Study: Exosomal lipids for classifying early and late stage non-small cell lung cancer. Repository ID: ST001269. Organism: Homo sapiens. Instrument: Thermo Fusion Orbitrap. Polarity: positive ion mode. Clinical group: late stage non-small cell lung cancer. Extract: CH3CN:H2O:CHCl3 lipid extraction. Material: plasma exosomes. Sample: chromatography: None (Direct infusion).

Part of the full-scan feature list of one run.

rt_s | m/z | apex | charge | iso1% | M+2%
42 | 353.136 | 1.3e6 | - | - | -
42 | 874.786 | 1.2e6 | - | - | -
42 | 444.405 | 6.2e5 | 1 | 32 | -
42 | 419.316 | 4.7e5 | - | - | -
42 | 391.284 | 2.8e5 | - | - | -
42 | 618.421 | 2.2e5 | 1 | 30 | -
42 | 649.466 | 2.1e5 | - | - | -
42 | 635.411 | 2.0e5 | - | - | -
42 | 414.296 | 2.0e5 | - | - | -
42 | 706.474 | 1.8e5 | - | - | -
42 | 486.343 | 1.7e5 | - | - | -
42 | 604.406 | 1.5e5 | - | - | -
42 | 418.222 | 1.4e5 | - | - | -
42 | 548.407 | 1.4e5 | - | - | -
42 | 556.442 | 1.4e5 | - | - | -
42 | 502.348 | 1.4e5 | - | - | -
42 | 789.618 | 1.3e5 | - | - | -
42 | 692.458 | 1.3e5 | - | - | -
42 | 512.416 | 1.3e5 | - | - | -
42 | 348.181 | 1.3e5 | - | - | -
42 | 560.379 | 1.3e5 | - | - | -
42 | 750.500 | 1.2e5 | - | - | -
42 | 389.113 | 1.2e5 | - | - | -
42 | 736.484 | 1.2e5 | - | - | -
42 | 442.316 | 1.1e5 | - | - | -
42 | 693.498 | 1.0e5 | - | - | -
42 | 727.576 | 1.0e5 | - | - | -
42 | 516.353 | 1.0e5 | - | - | -
42 | 450.364 | 9.5e4 | - | - | -
42 | 468.390 | 9.0e4 | - | - | -
42 | 370.295 | 8.9e4 | - | - | -
42 | 899.613 | 8.9e4 | - | - | -
42 | 644.494 | 8.8e4 | - | - | -
42 | 811.516 | 8.8e4 | - | - | -
42 | 605.445 | 8.5e4 | - | - | -
42 | 584.473 | 8.4e4 | - | - | -
42 | 683.550 | 7.8e4 | - | - | -
42 | 540.447 | 7.8e4 | - | - | -
42 | 628.500 | 7.0e4 | - | - | -
42 | 458.384 | 6.3e4 | - | - | -
42 | 688.521 | 6.1e4 | - | - | -
42 | 618.385 | 5.8e4 | - | - | -
47 | 556.860 | 2.5e5 | - | - | -
47 | 687.548 | 1.6e5 | - | - | -
47 | 469.329 | 6.7e4 | - | - | -
47 | 561.419 | 6.5e4 | - | - | -
58 | 647.459 | 2.0e6 | 1 | 46 | -
58 | 881.756 | 2.0e5 | - | - | -
58 | 392.288 | 8.2e4 | - | - | -
58 | 590.433 | 7.8e4 | - | - | -
63 | 413.266 | 8.4e4 | - | - | -
63 | 448.350 | 6.9e4 | - | - | -
74 | 901.805 | 2.9e5 | - | - | -
74 | 905.836 | 7.8e4 | - | - | -
74 | 701.410 | 7.0e4 | - | - | -
74 | 1335.023 | 5.8e4 | - | - | -
80 | 409.342 | 2.6e5 | - | - | -
80 | 854.729 | 8.9e4 | - | - | -
80 | 438.377 | 7.2e4 | - | - | -
80 | 428.229 | 6.3e4 | - | - | -
85 | 282.204 | 7.5e5 | - | - | -
85 | 408.308 | 2.5e5 | - | - | -
85 | 441.242 | 7.5e4 | - | - | -
85 | 332.292 | 7.3e4 | - | - | -
90 | 338.342 | 1.3e7 | - | - | -
90 | 760.585 | 2.2e6 | 1 | 47 | -
90 | 810.601 | 1.6e6 | - | - | -
90 | 783.573 | 1.1e6 | 1 | 22 | -
90 | 785.588 | 1.1e6 | 1 | 21 | -
90 | 812.616 | 6.4e5 | 1 | 51 | -
90 | 806.570 | 6.3e5 | - | - | -
90 | 808.585 | 6.0e5 | - | - | -
90 | 900.801 | 4.2e5 | - | - | -
90 | 880.745 | 2.4e5 | - | - | -
90 | 732.554 | 2.4e5 | - | - | -
90 | 752.607 | 2.1e5 | - | - | -
90 | 812.608 | 1.7e5 | - | - | -
90 | 882.760 | 1.6e5 | - | - | -
90 | 785.653 | 1.6e5 | - | - | -
90 | 566.570 | 9.3e4 | - | - | -
90 | 746.606 | 6.9e4 | - | - | -
90 | 1023.773 | 6.6e4 | - | - | -
90 | 925.805 | 6.5e4 | - | - | -
90 | 693.637 | 6.5e4 | - | - | -
90 | 837.620 | 6.4e4 | - | - | -
90 | 852.793 | 5.9e4 | - | - | -
101 | 844.739 | 1.2e5 | - | - | -
101 | 410.346 | 6.2e4 | - | - | -
107 | 360.324 | 2.6e6 | 1 | 23 | -
107 | 760.576 | 7.1e5 | - | - | -
107 | 703.575 | 6.8e5 | - | - | -
107 | 440.410 | 5.9e5 | - | - | -
107 | 764.574 | 5.8e5 | 1 | 58 | -
107 | 879.741 | 3.7e5 | - | - | -
107 | 643.622 | 3.7e5 | - | - | -
107 | 537.535 | 1.9e5 | - | - | -
107 | 735.573 | 1.0e5 | - | - | -
107 | 593.598 | 9.0e4 | - | - | -
107 | 1321.162 | 8.7e4 | - | - | -
112 | 462.147 | 1.2e6 | - | - | -
112 | 536.165 | 6.1e5 | - | - | -
112 | 878.808 | 2.6e5 | - | - | -
112 | 881.757 | 2.5e5 | - | - | -
112 | 778.590 | 2.4e5 | - | - | -
112 | 847.758 | 2.4e5 | - | - | -
112 | 899.789 | 2.3e5 | - | - | -
112 | 870.755 | 2.3e5 | - | - | -
112 | 853.726 | 1.5e5 | - | - | -
112 | 878.729 | 1.5e5 | - | - | -
112 | 850.777 | 1.2e5 | - | - | -
112 | 687.442 | 9.1e4 | - | - | -
112 | 462.358 | 7.6e4 | - | - | -
112 | 875.710 | 7.0e4 | - | - | -
112 | 409.312 | 6.9e4 | - | - | -
112 | 410.472 | 6.5e4 | - | - | -
112 | 988.933 | 6.2e4 | - | - | -
112 | 852.713 | 6.2e4 | - | - | -
112 | 237.185 | 6.0e4 | - | - | -
112 | 386.326 | 5.2e4 | - | - | -
117 | 446.120 | 1.7e5 | - | - | -
117 | 204.089 | 6.9e4 | - | - | -
123 | 355.070 | 2.5e5 | - | - | -
123 | 777.124 | 5.7e4 | - | - | -
128 | 566.889 | 1.1e6 | 1 | 8 | -
128 | 430.914 | 9.7e5 | - | - | -
128 | 498.901 | 8.9e5 | 1 | 8 | -
128 | 634.876 | 7.3e5 | - | - | -
128 | 668.870 | 1.0e5 | - | - | -
128 | 472.902 | 9.9e4 | - | - | -
128 | 828.809 | 9.3e4 | - | - | -
128 | 669.180 | 8.8e4 | - | - | -
128 | 628.859 | 7.6e4 | - | - | -
128 | 465.218 | 7.3e4 | - | - | -
128 | 558.857 | 7.2e4 | - | - | -
128 | 560.872 | 7.1e4 | - | - | -
128 | 505.174 | 7.0e4 | - | - | -
128 | 368.883 | 6.6e4 | - | - | -
133 | 709.136 | 7.9e4 | - | - | -
139 | 573.161 | 8.4e4 | - | - | -
139 | 725.557 | 8.0e4 | - | - | -
139 | 163.112 | 7.6e4 | - | - | -
139 | 352.898 | 7.5e4 | - | - | -
144 | 356.069 | 7.2e4 | - | - | -
144 | 465.143 | 6.2e4 | - | - | -
150 | 371.101 | 8.8e5 | - | - | -
150 | 881.756 | 2.1e5 | - | - | -
155 | 445.120 | 6.3e5 | 1 | 14 | -
155 | 877.726 | 2.2e5 | - | - | -
155 | 167.070 | 1.6e5 | - | - | -
155 | 518.318 | 9.2e4 | - | - | -
155 | 676.864 | 9.1e4 | - | - | -
155 | 848.539 | 9.1e4 | - | - | -
155 | 537.169 | 8.7e4 | - | - | -
155 | 186.149 | 8.1e4 | - | - | -
160 | 775.595 | 2.4e5 | - | - | -
160 | 304.285 | 1.9e5 | - | - | -
160 | 271.274 | 1.3e5 | - | - | -
160 | 302.269 | 1.1e5 | - | - | -
160 | 352.321 | 8.9e4 | - | - | -
160 | 214.253 | 8.1e4 | - | - | -
166 | 550.629 | 2.7e6 | 1 | 40 | 8
166 | 642.618 | 7.9e5 | - | - | -
166 | 808.585 | 6.0e5 | 1 | 59 | -
166 | 846.755 | 4.4e5 | - | - | -
166 | 792.605 | 4.2e5 | 1 | 52 | -
166 | 250.178 | 2.1e5 | - | - | -
166 | 903.821 | 2.1e5 | 1 | 48 | -
166 | 447.347 | 1.9e5 | - | - | -
166 | 722.681 | 1.4e5 | 1 | 56 | -
166 | 744.590 | 1.1e5 | - | - | -
166 | 474.291 | 9.7e4 | - | - | -
166 | 1325.266 | 9.7e4 | - | - | -
166 | 906.710 | 9.2e4 | - | - | -
166 | 278.211 | 7.9e4 | - | - | -
171 | 338.342 | 1.4e7 | 1 | 23 | -
171 | 758.569 | 8.2e6 | 1 | 44 | -
171 | 680.480 | 7.8e6 | 1 | 47 | 9
171 | 666.618 | 7.0e6 | 1 | 46 | 11
171 | 288.290 | 4.9e6 | 1 | 18 | -
171 | 786.601 | 4.5e6 | 1 | 47 | 10
171 | 753.613 | 3.5e6 | 1 | 44 | 9
171 | 244.263 | 3.0e6 | - | - | -
171 | 663.454 | 2.9e6 | 1 | 48 | 9
171 | 782.570 | 2.6e6 | - | - | -
171 | 784.585 | 2.4e6 | - | - | -
171 | 675.678 | 2.3e6 | 1 | 51 | -
171 | 874.786 | 1.9e6 | 1 | 59 | 16
171 | 476.307 | 1.9e6 | 1 | 18 | -
171 | 369.352 | 1.7e6 | 1 | 25 | -
171 | 671.574 | 1.4e6 | 1 | 49 | 13
171 | 316.321 | 1.4e6 | 1 | 19 | -
171 | 876.801 | 1.3e6 | 1 | 52 | -
171 | 668.634 | 1.3e6 | 1 | 49 | -
171 | 344.228 | 1.3e6 | - | - | -
171 | 520.333 | 1.2e6 | 1 | 26 | -
171 | 272.295 | 1.0e6 | 1 | 17 | -
171 | 690.618 | 9.4e5 | 1 | 58 | -
171 | 872.770 | 9.3e5 | 1 | 61 | -
171 | 811.604 | 8.3e5 | - | - | -
171 | 286.274 | 8.1e5 | - | - | -
